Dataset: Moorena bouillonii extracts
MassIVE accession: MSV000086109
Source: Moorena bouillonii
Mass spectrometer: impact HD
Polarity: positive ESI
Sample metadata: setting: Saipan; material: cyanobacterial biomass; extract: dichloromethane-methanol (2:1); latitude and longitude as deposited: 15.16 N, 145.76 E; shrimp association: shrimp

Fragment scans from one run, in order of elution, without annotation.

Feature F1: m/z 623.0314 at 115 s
large: 540.004, 623.031
medium: 393.964, 413.971, 415.966, 455.983, 475.991, 477.986, 558.015
small: 541.006

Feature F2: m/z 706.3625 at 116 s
large: 706.362
medium: 667.183
small: 312.111, 607.142, 609.142, 665.183, 666.188, 668.185, 703.159, 704.161

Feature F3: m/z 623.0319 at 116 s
large: 540.004, 623.031
medium: 331.945, 393.964, 413.971, 415.966, 455.983, 475.990, 477.985, 558.015

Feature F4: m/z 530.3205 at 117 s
large: 99.015, 164.086, 290.127
medium: 100.083, 165.089, 224.148, 248.114, 291.130, 305.174
small: 277.179

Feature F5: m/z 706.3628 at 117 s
large: 706.362
medium: 667.184
small: 312.109, 417.224, 607.144, 609.139, 665.184, 668.185, 703.161, 704.165

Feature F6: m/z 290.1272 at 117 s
large: 99.015, 164.084
medium: 165.089
small: 145.075, 149.063, 247.070

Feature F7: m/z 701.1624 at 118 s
large: 665.184, 667.182, 701.161
medium: 164.086, 563.150, 607.142, 608.143, 609.140, 666.187
small: 668.183

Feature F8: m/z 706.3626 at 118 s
large: 706.362
medium: 667.183
small: 312.109, 417.224, 607.143, 609.140, 665.186, 668.187, 703.158, 704.162

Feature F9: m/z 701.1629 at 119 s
large: 607.143, 665.185, 701.162
medium: 164.086, 563.152, 608.147, 609.137, 666.188, 667.184
small: 668.185

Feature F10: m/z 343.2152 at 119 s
large: 164.085, 343.215
medium: 99.015, 100.083, 128.082, 165.089
small: 149.060, 156.079, 184.024, 277.176

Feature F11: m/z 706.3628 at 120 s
large: 706.362
small: 282.075, 417.220, 607.139, 609.140, 665.182, 667.182, 668.184, 703.161, 704.160

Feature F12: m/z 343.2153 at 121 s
large: 164.086, 343.215
medium: 99.015, 128.081
small: 100.018, 100.083, 156.079, 165.089, 271.190, 277.182

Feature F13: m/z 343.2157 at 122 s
large: 343.215
medium: 164.085
small: 99.015, 100.084, 128.082, 165.088, 180.086, 184.022, 192.082, 271.190

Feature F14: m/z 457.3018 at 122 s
large: 168.081, 455.283
medium: 79.021, 136.050, 169.085, 185.109, 319.190, 321.206, 323.222
small: 95.020

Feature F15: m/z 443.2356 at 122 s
large: 136.051, 168.081, 185.109, 441.269
medium: 153.077, 309.205, 323.223, 345.205, 383.211
small: 105.042

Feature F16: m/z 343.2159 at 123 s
large: 343.216
medium: 164.085
small: 99.015, 100.083, 114.065, 128.081, 156.078, 165.088, 271.190, 299.226

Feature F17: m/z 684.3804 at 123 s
large: 164.086, 290.127
medium: 99.015, 165.089, 248.114, 262.130, 276.111, 291.131, 403.216, 417.233

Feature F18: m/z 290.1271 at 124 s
large: 99.014, 164.086
medium: 165.086
small: 123.055, 135.058

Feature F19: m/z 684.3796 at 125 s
large: 164.085, 290.127
medium: 99.015, 165.089, 248.114, 262.130, 276.110, 291.130, 417.232
small: 403.217

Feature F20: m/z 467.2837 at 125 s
large: 467.284
medium: 331.190, 345.206
small: 329.175, 330.180, 332.193, 343.181, 346.210, 400.252, 465.266

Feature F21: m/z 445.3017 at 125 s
large: 136.051, 168.081, 185.109
medium: 153.080, 169.084, 309.206, 323.222
small: 137.055, 186.112, 310.209

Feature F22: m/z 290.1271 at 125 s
large: 99.014, 164.085
medium: 165.090
small: 100.018, 121.039, 123.056, 132.055, 149.059, 249.161

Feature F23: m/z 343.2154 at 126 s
large: 99.015, 128.082, 164.085, 343.215
medium: 114.064, 156.079
small: 100.020, 129.085, 165.089, 271.192

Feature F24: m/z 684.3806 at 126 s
large: 164.086, 290.127
medium: 99.015, 165.089, 262.130, 291.130, 417.233
small: 248.114, 276.111, 418.236

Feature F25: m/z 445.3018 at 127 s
large: 136.051, 168.081, 185.109
medium: 153.079, 169.084, 309.207, 323.223
small: 137.055, 186.112, 307.191

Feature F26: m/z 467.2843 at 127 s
large: 467.284
medium: 345.207
small: 329.174, 330.181, 331.191, 332.195, 343.183, 346.210, 465.269

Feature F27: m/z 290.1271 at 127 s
large: 99.015, 164.085
medium: 165.090
small: 100.018, 121.038, 132.056, 149.060, 150.066

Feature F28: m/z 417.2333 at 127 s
large: 164.086
medium: 99.015, 290.127
small: 121.039, 165.089, 262.129, 291.128

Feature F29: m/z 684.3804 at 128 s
large: 164.086, 290.127
medium: 99.015, 165.089, 262.131, 291.130, 417.233
small: 248.114, 276.110, 418.236

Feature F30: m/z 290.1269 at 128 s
large: 99.015, 164.085
medium: 165.089
small: 100.019, 121.039, 133.064, 135.056, 149.060
